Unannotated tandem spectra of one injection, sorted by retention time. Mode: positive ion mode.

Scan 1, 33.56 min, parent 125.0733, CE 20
| m/z | rel. int. |
|---|---|
| 125.071 | 100 |

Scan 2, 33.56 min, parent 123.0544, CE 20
| m/z | rel. int. |
|---|---|
| 122.097 | 100 |

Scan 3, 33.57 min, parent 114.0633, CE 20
| m/z | rel. int. |
|---|---|
| 70.066 | 100 |
| 114.067 | 95 |

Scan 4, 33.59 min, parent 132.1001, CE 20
| m/z | rel. int. |
|---|---|
| 86.097 | 100 |

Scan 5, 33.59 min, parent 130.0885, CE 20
| m/z | rel. int. |
|---|---|
| 86.097 | 100 |
| 72.044 | 25 |

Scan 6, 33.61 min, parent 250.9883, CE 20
| m/z | rel. int. |
|---|---|
| 223.978 | 100 |
| 241.987 | 82 |
| 196.966 | 46 |
| 250.988 | 31 |

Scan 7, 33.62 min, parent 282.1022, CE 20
| m/z | rel. int. |
|---|---|
| 282.103 | 100 |
| 73.028 | 95 |

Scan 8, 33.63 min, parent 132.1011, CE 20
| m/z | rel. int. |
|---|---|
| 86.098 | 100 |

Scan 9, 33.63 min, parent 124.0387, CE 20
| m/z | rel. int. |
|---|---|
| 122.098 | 100 |
| 84.045 | 92 |

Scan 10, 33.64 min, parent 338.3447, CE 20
| m/z | rel. int. |
|---|---|
| 338.341 | 100 |
| 90.056 | 66 |

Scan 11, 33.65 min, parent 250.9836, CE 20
| m/z | rel. int. |
|---|---|
| 241.988 | 100 |
| 223.977 | 86 |
| 196.966 | 57 |

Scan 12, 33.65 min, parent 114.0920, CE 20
| m/z | rel. int. |
|---|---|
| 70.065 | 100 |

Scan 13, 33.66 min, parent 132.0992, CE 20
| m/z | rel. int. |
|---|---|
| 86.097 | 100 |

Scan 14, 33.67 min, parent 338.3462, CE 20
| m/z | rel. int. |
|---|---|
| 338.342 | 100 |

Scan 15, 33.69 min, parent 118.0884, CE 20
| m/z | rel. int. |
|---|---|
| 72.081 | 100 |

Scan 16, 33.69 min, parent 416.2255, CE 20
| m/z | rel. int. |
|---|---|
| 119.086 | 100 |

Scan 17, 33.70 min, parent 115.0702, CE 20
| m/z | rel. int. |
|---|---|
| 72.081 | 100 |
| 70.066 | 57 |

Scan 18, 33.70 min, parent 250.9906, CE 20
| m/z | rel. int. |
|---|---|
| 241.988 | 100 |
| 223.976 | 80 |
| 196.966 | 54 |
| 250.989 | 48 |

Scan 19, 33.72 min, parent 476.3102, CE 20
| m/z | rel. int. |
|---|---|
| 473.961 | 100 |

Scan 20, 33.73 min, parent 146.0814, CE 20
| m/z | rel. int. |
|---|---|
| 121.966 | 100 |

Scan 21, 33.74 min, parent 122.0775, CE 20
| m/z | rel. int. |
|---|---|
| 122.097 | 100 |

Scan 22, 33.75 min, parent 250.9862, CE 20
| m/z | rel. int. |
|---|---|
| 223.977 | 100 |
| 241.987 | 89 |
| 196.966 | 61 |
| 250.990 | 32 |

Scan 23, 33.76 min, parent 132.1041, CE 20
| m/z | rel. int. |
|---|---|
| 86.097 | 100 |

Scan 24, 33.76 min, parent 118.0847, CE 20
| m/z | rel. int. |
|---|---|
| 72.081 | 100 |

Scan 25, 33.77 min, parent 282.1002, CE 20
| m/z | rel. int. |
|---|---|
| 282.100 | 100 |

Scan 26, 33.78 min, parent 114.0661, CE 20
| m/z | rel. int. |
|---|---|
| 114.067 | 100 |
| 70.066 | 73 |

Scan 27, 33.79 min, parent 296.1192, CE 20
| m/z | rel. int. |
|---|---|
| 87.045 | 100 |

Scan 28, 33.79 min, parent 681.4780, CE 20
| m/z | rel. int. |
|---|---|
| 663.456 | 100 |
| 664.457 | 51 |
| 607.395 | 23 |
| 665.463 | 13 |
| 608.389 | 9 |

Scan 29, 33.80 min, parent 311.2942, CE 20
| m/z | rel. int. |
|---|---|
| 91.055 | 100 |
| 149.024 | 40 |

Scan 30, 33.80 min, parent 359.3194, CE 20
| m/z | rel. int. |
|---|---|
| 163.075 | 100 |

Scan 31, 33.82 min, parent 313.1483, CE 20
| m/z | rel. int. |
|---|---|
| 91.055 | 100 |
| 149.024 | 26 |
| 311.201 | 19 |

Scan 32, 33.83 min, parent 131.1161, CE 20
| m/z | rel. int. |
|---|---|
| 86.097 | 100 |
| 131.117 | 21 |

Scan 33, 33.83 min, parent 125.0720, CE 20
| m/z | rel. int. |
|---|---|
| 84.045 | 100 |
| 125.072 | 83 |

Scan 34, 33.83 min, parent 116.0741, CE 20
| m/z | rel. int. |
|---|---|
| 72.081 | 100 |
| 70.066 | 58 |

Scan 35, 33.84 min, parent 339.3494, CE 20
| m/z | rel. int. |
|---|---|
| 90.055 | 100 |

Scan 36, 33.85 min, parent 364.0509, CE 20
| m/z | rel. int. |
|---|---|
| 114.067 | 100 |

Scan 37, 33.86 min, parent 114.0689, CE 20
| m/z | rel. int. |
|---|---|
| 114.066 | 100 |
| 70.066 | 51 |

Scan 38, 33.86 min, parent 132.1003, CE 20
| m/z | rel. int. |
|---|---|
| 86.097 | 100 |

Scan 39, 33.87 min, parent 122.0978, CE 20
| m/z | rel. int. |
|---|---|
| 122.097 | 100 |

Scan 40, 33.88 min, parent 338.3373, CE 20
| m/z | rel. int. |
|---|---|
| 90.056 | 100 |

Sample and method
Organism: Homo sapiens
Mass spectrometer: Bruker Impact II QqTOF
Study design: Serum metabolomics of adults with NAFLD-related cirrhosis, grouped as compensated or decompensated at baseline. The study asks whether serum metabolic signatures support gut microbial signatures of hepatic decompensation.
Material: serum
Method: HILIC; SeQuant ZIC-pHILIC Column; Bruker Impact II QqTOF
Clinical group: compensated NAFLD-related cirrhosis
Sample: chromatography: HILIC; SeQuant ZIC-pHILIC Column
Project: Cirrhosis-related metabolomics study
Repository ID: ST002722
